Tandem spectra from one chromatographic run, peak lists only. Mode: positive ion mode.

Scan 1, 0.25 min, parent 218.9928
above 30% of base peak	126.9767 162.9979 190.9926
5-30%	84.9642 98.9833 116.9917 119.0249 135.0023 138.9777 144.9873 146.9852 153.0138 154.9724 163.9985 164.9950 172.9822 181.0085 182.9661 191.9953 192.9924 200.9766 201.9761

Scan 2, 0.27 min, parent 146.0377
above 30% of base peak	84.0491 84.0851
5-30%	84.9642 87.0497 100.1174 144.1059
below 5%	85.0861

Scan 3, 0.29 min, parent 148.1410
above 30% of base peak	84.0498 84.0857 86.9974 105.0075 123.0175 128.0234 148.1371
5-30%	68.9869 82.0190 85.0890 96.9931 100.0290 100.1163 110.0123 118.0389 146.0317
below 5%	86.0636 106.0064

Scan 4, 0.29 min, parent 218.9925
above 30% of base peak	84.9646 162.9971 190.9920
5-30%	84.0853 102.9760 116.9926 126.9767 129.0079 131.0060 142.9538 144.9876 153.0135 154.9717 160.9639 163.9987 164.9943 172.9812 178.9743 181.0085 191.9935 192.9898 200.9785

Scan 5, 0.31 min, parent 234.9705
above 30% of base peak	84.9651 98.9802 158.9317 162.9982 166.0042 184.0158 190.9916 218.9879 220.9862
5-30%	102.9754 116.9911 126.9774 144.9865 154.9724 163.9983 164.9961 172.9809 176.9424 191.9959 192.9904 194.9514 200.9778

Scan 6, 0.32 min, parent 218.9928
above 30% of base peak	84.9647 162.9985 190.9930
5-30%	84.0861 101.0131 102.9739 116.0752 119.0257 126.9764 135.0036 142.9546 144.9873 147.0197 153.0145 154.9721 160.9660 163.9986 164.9980 166.0064 172.9820 184.0162 200.9769

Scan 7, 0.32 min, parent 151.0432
above 30% of base peak	86.9974 105.0079 123.0180 128.0233
5-30%	68.9879 82.0195 87.9991 88.9953 96.9929 100.0294 106.0090 107.0052 110.0125 118.0390 124.0179 125.0165 129.0245 146.0345
below 5%	70.9844 97.9940 130.0212 147.0354

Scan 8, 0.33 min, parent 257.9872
above 30% of base peak	84.9643 158.9319 162.9978 190.9926 218.9872 220.9851 234.9642
5-30%	126.9765 144.9864 154.9719 163.9986 164.9963 172.9828 176.9418 182.9657 191.9925 192.9904 194.9522 200.9763 202.9752 216.9541 219.9884

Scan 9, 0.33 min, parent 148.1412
above 30% of base peak	84.0494 84.0859 86.9973 105.0076 123.0177
5-30%	68.9870 82.0190 85.0536 85.0904 96.9933 100.0291 100.1164 110.0128 118.0385 119.0549 128.0235 146.0359 148.1375
below 5%	101.0116 102.0623 107.0489 124.9982

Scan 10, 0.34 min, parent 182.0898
above 30% of base peak	91.0589 95.0539 119.0532 123.0483 136.0801
5-30%	77.0432 92.0616 105.0494 107.0540 113.0126 118.0686 131.0221 137.0822 147.0473 149.0338 162.9980
below 5%	84.0859 96.0558 109.0673 120.0579 136.0586 174.9877

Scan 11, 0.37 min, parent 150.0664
above 30% of base peak	86.9978 105.0075 123.0185 128.0239
5-30%	61.0163 68.9877 74.0277 84.0494 84.0852 84.9654 87.9988 88.9952 96.9923 100.0298 102.0257 106.0099 107.0049 110.0129 118.0374 129.0253 135.0342 146.0324

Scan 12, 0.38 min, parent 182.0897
above 30% of base peak	91.0588 95.0542 119.0535 123.0482 136.0797
5-30%	92.0624 103.0592 105.0490 107.0536 118.0693 131.0232 137.0826 147.0490 149.0329
below 5%	77.0438 84.0852 109.0695 124.0520 156.9764 163.0002 165.0578 174.9892

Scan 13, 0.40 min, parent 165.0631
above 30% of base peak	84.9645 95.0539
5-30%	91.0586 101.0133 102.9742 105.0495 119.0230 119.0542 123.0470 137.0339 142.0382 149.0503
below 5%	103.0570

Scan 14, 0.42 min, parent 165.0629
above 30% of base peak	84.9647 95.0546 105.0496
5-30%	77.0439 84.0866 91.0592 102.9730 103.0588 110.0390 119.0245 119.0524 120.0843 120.9859 123.0494 124.0540 135.0327 149.0501 150.0593

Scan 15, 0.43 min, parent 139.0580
above 30% of base peak	93.0499 121.0423
5-30%	81.0507 82.0453 94.0550 95.0651 110.0397 119.0386 137.0500 139.0546

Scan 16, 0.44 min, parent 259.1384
above 30% of base peak	84.0853 195.1176 213.1270
5-30%	84.0488 84.9635 85.0890 86.1012 113.0112 114.0593 125.0041 130.0555 130.0923 131.0235 132.1072 142.0590 149.0328 162.0654 168.1051 170.0849 215.1441 231.0391 254.0556

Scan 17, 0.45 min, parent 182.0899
above 30% of base peak	91.0590 95.0538 119.0536 123.0481 136.0797
5-30%	92.0617 105.0490 107.0534 118.0691 131.0229 137.0832 147.0478 149.0336
below 5%	77.0436 96.0567 103.0592 109.0694 117.0616 120.0560 124.0505 148.0437 165.0576

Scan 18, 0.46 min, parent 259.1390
above 30% of base peak	84.0860 86.1017 195.1169 213.1261
5-30%	84.0498 84.9634 114.0593 122.0993 125.0052 130.0535 131.0229 132.1079 142.0557 147.0793 149.0329 162.0652 168.1063 170.0851 178.0923 215.1390 231.0381 254.0581

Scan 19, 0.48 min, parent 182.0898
above 30% of base peak	91.0590 95.0541 119.0535 123.0486 136.0799
5-30%	92.0619 105.0488 107.0537 131.0234 147.0475 149.0341
below 5%	77.0439 96.0567 103.0591 109.0698 118.0692 120.0563 124.0520 137.0827 148.0426

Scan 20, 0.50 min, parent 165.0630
above 30% of base peak	84.9649 91.0585 95.0538 105.0491 123.0477
5-30%	65.0455 77.0428 103.0583 110.0772 119.0532 120.0587 120.0874 120.9870 124.0524 128.0476 149.0491 153.0437

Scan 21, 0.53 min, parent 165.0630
above 30% of base peak	84.9649 91.0590 95.0541 105.0492 119.0533 123.0486
5-30%	77.0446 84.0858 96.0567 102.9760 103.0566 104.0549 110.0773 117.0454 120.0571 120.0837 120.9874 132.0458 133.0569 135.0357 149.0495 159.0394

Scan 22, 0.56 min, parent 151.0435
above 30% of base peak	86.9970 105.0076 123.0184 128.0235
5-30%	68.9878 82.0180 87.9974 88.9962 96.9922 100.0290 104.0557 106.0083 107.0053 110.0121 110.0391 118.0382 124.0186 125.0174 130.0212 135.0340 146.0337 149.0546

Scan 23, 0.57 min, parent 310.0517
above 30% of base peak	136.0798 219.9949 238.0043 256.0153
5-30%	86.0998 130.0905 162.0207 162.0611 177.0139 181.9811 189.0403 190.9943 194.0352 199.0264 201.9863 213.1228 222.0267 239.0094 240.0148 240.0405 250.0223 264.0390

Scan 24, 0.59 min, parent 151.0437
above 30% of base peak	68.9881 86.9971 105.0076 123.0194 128.0239
5-30%	82.0205 87.9977 88.9949 96.9923 100.0289 101.0339 104.0537 106.0089 107.0044 110.0120 110.0389 118.0377 132.0483 133.0551 135.0336 146.0335 149.0506

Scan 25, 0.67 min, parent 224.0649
above 30% of base peak	162.0585
5-30%	116.0531 134.0636 144.0483 163.0619 164.0383
below 5%	84.0857 85.0335 89.0446 106.0704 107.0539 130.0876 133.0565 145.0530 148.0434 160.0431

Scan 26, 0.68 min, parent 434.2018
above 30% of base peak	169.1010 201.0712 323.1601 392.1818
5-30%	72.0870 127.0918 129.1067 151.0898 155.1266 162.0608 183.1166 215.0917 218.0942 235.0592 257.2008 272.1451 289.1727 306.1325 347.1594 374.1704 416.1794 417.1637

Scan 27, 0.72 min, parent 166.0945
above 30% of base peak	103.0587 120.0850
5-30%	91.0592 93.0745 104.0614 105.0492 121.0886
below 5%	77.0443 79.0594 95.0540 107.0532

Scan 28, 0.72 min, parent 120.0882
above 30% of base peak	91.0599 95.0543 103.0588 105.0487
5-30%	77.0450 102.0508 103.0373 104.0631 118.0714 120.0860
below 5%	78.0470

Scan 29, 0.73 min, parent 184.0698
above 30% of base peak	148.0434
5-30%	91.0587 95.0539 97.9727 113.9681 119.0533 120.0506 123.0479 131.9788 136.0798 138.0593 149.0481 166.0543
below 5%	65.0439 92.0600 107.0523 108.0564 110.0686 118.0693 118.9466 122.0296 137.0818

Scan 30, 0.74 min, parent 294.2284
above 30% of base peak	194.0352 196.0495 206.1215 222.0274 236.0424 240.0385 250.0233 264.0373
5-30%	88.0445 107.0530 120.0839 162.0577 204.0188 223.0292 224.0291 232.0159 238.0574 242.0469 251.0225 252.0213 265.0403 277.1956

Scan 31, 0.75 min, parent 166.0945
above 30% of base peak	103.0587 120.0850
5-30%	91.0590 93.0745 95.0540 104.0617 105.0491 121.0884
below 5%	77.0441 79.0597 107.0533 119.0773

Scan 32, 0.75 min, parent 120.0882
above 30% of base peak	77.0437 91.0591 95.0536 103.0582 105.0491
5-30%	92.0615 102.0515 104.0612 106.0507 118.0689
below 5%	65.0449 78.0465

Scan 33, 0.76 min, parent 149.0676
above 30% of base peak	107.0539
5-30%	68.9859 77.0454 79.0604 84.0482 84.0849 85.0876 86.9973 95.0506 96.9922 100.0272 103.0573 105.0069 105.0485 108.0594 110.0119 118.0397 123.0165 128.0241 133.0531 135.0354 146.0346

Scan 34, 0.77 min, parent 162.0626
above 30% of base peak	89.0431 103.0593 116.0539 133.0564 134.0636 162.0590
5-30%	77.0439 79.0590 90.0457 91.0596 95.0543 104.0528 105.0519 106.0694 107.0539 115.0582 117.0605 120.0855 132.0495 144.0521 159.0366 160.0778

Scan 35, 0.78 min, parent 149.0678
above 30% of base peak	105.0504 107.0533
5-30%	77.0417 79.0606 84.0496 84.0862 86.9978 95.0561 100.0269 103.0587 105.0068 108.0582 109.0275 123.0187 128.0252
below 5%	72.0839

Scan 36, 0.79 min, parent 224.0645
above 30% of base peak	162.0589
5-30%	116.0536 134.0644 144.0493 163.0625 164.0380
below 5%	89.0441 106.0704 107.0530 178.0780

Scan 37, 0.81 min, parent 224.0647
above 30% of base peak	162.0591
5-30%	116.0538 134.0638 144.0492 163.0630 164.0379
below 5%	106.0696 107.0549 178.0768

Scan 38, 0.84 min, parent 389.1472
above 30% of base peak	120.0850 166.0899
5-30%	121.0886 149.0643 162.0588 167.0936
below 5%	103.0579 131.0532

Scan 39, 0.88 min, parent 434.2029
above 30% of base peak	169.1006 201.0723
5-30%	120.0847 127.0897 159.0620 166.0885 170.1035 183.1158 198.1619 235.0607 240.1733 246.1318 257.2016 272.1459 289.1709 304.1201 306.1351 323.1606 374.1719 392.1808 406.1963 416.1785

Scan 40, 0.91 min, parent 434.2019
above 30% of base peak	127.0906 169.1009 201.0728 323.1603 392.1823
5-30%	159.0640 166.0931 183.1167 198.1641 235.0603 240.1741 257.2007 266.1031 272.1461 273.1516 289.1726 306.1324 347.1596 374.1721 393.1823 416.1806 417.1655

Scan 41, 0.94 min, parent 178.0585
above 30% of base peak	150.0592
5-30%	81.0385 104.0530 106.0331 132.0483 151.0608 160.0548
below 5%	91.0244 105.0515 108.0488 109.0328 133.0493 136.0445 144.0462

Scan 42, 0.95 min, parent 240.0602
above 30% of base peak	150.0592
5-30%	81.0394 132.0496 151.0637 162.0593 178.0531
below 5%	104.0554 106.0327 116.0525 120.0857 136.0449 152.0369 160.0529 161.0498 162.0188 174.0602 180.0335

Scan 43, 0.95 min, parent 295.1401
above 30% of base peak	120.0847
5-30%	84.0507 84.0852 86.1032 103.0585 114.0715 121.0884 130.0536 130.0931 136.0818 149.0264 162.0581 166.0626 166.0895 206.1215 237.9816

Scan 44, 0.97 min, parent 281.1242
above 30% of base peak	120.0846
5-30%	70.0701 103.0599 121.0885 134.0997 136.0803 165.0587 235.1826
below 5%	84.0499 91.0590 129.1035 130.0905 151.1259 182.0812 188.0745

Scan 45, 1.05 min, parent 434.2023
above 30% of base peak	127.0909 169.1012 201.0733 323.1595 392.1810
5-30%	112.0435 112.1148 151.0888 159.0626 183.1166 235.0601 240.1740 257.2005 272.1456 289.1735 304.1138 306.1329 347.1606 374.1701 393.1816 416.1807 417.1674

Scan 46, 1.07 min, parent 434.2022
above 30% of base peak	127.0901 169.1008 201.0725 323.1578 392.1810
5-30%	112.0429 159.0616 170.1047 183.1164 198.1632 235.0604 240.1748 257.1971 267.1825 272.1463 289.1722 304.1165 306.1321 374.1700 393.1813 416.1801 417.1679

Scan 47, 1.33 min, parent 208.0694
above 30% of base peak	128.0530 146.0632 162.0592
5-30%	118.0699 144.0474 147.0667 148.0429 163.0621
below 5%	84.0843 91.0617 116.0605 117.0611 129.0534 134.0643 146.0229

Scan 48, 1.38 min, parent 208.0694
above 30% of base peak	128.0529 146.0640 162.0583
5-30%	118.0709 144.0492 147.0666 148.0430
below 5%	86.1040 103.0594 107.0526 116.0548 129.0511 134.0631

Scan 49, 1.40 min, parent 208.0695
above 30% of base peak	128.0531 146.0639
5-30%	84.0859 91.0585 118.0693 144.0480 147.0663 148.0433 162.0591
below 5%	103.0591 129.0528 134.0646 163.0639

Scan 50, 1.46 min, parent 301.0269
above 30% of base peak	185.0852 186.0933 221.0629
5-30%	70.0733 107.0642 108.0714 159.0845 169.0700 187.0947 204.0359 219.0490 222.0636 223.0588
below 5%	86.1049 110.0780 184.0807 219.9705

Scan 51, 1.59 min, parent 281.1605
above 30% of base peak	136.0798
5-30%	70.0708 72.0879 91.0574 107.0539 116.0743 119.0530 123.0459 137.0830 149.0280 165.0577 235.1490
below 5%	105.0731 120.0568 134.0636 147.0493 148.0852 176.0766 279.0922

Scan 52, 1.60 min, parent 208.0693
above 30% of base peak	144.0480 162.0589
5-30%	132.0460 148.0437 163.0643
below 5%	118.0707 134.0639 150.0625

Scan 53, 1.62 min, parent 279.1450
above 30% of base peak	136.0795
5-30%	70.0714 91.0584 107.0557 116.0759 119.0536 134.0650 137.0815 147.0484 176.0779 235.1489
below 5%	120.0520 149.0281 165.0591

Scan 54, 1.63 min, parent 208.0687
above 30% of base peak	144.0481 162.0587
5-30%	84.0882 107.0529 116.0513 134.0640 148.0453
below 5%	119.0715 145.0524 147.0693

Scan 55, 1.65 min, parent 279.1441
above 30% of base peak	136.0789
5-30%	70.0696 91.0592 100.0803 116.0741 118.0905 119.0534 123.0832 134.0632 137.0848 148.0822 149.0293 151.0858 151.1242 185.9887

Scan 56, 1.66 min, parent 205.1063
above 30% of base peak	118.0689 143.0771 144.0850 146.0640
5-30%	91.0598 115.0577 117.0707 119.0712 130.0693 132.0851 142.0699 144.0484 147.0676 159.0957 162.0589 170.0643 188.0739
below 5%	131.0740 140.0588 145.0861 148.0454 160.0764

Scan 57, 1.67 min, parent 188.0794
above 30% of base peak	115.0578 118.0694 143.0764 144.0841 146.0645
5-30%	91.0586 116.0646 117.0619 119.0712 142.0682 170.0641
below 5%	140.0538 155.0617

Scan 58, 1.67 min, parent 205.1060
above 30% of base peak	118.0692 132.0848 143.0769 144.0845 146.0640
5-30%	91.0593 115.0580 117.0637 119.0734 130.0691 142.0694 147.0652 155.0639 159.0963 170.0631 188.0735
below 5%	116.0605 133.0861 144.0506 145.0880 160.0786 162.0601

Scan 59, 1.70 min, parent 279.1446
above 30% of base peak	136.0797
5-30%	91.0590 100.0798 107.0521 116.0750 119.0538 137.0844 149.0289
below 5%	118.0663 118.0918

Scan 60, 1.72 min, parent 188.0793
above 30% of base peak	115.0585 118.0695 143.0772
5-30%	91.0592 116.0619 117.0622 119.0723 142.0695 144.0848 146.0643 170.0645
below 5%	128.0566 130.0701 145.0892 155.0656

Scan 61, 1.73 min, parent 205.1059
above 30% of base peak	118.0692 132.0849 143.0767 144.0843 146.0640
5-30%	91.0588 115.0585 117.0627 119.0726 130.0695 142.0690 147.0674 159.0966 170.0645 188.0741
below 5%	145.0865 155.0644 160.0802

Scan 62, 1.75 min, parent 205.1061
above 30% of base peak	118.0693 132.0850 143.0768 144.0844 146.0641
5-30%	91.0599 115.0584 117.0633 119.0728 130.0692 142.0694 145.0876 147.0671 155.0655 159.0961 170.0633 188.0745
below 5%	116.0633 131.0739 133.0883 144.0497 160.0804

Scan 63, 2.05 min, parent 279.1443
above 30% of base peak	116.0743 119.0528 136.0795
5-30%	70.0714 91.0589 100.0795 107.0540 110.0770 118.0907 120.0853 123.0831 137.0816 149.0290
below 5%	72.0876 208.9939

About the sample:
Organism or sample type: Mus musculus
Instrument: impact
Study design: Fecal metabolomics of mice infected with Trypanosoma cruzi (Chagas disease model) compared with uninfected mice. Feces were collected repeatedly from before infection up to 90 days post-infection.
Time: day 35 post-infection
Extract: 50% methanol
Method: LC-MS C18 positive ESI, maXis Impact
Health: healthy
Latitude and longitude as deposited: 32.84 N, 117.26 W
Infection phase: post
Material: feces
Treatment: uninfected control
Tags: Chagas, fecal, Trypanosoma cruzi
Accession: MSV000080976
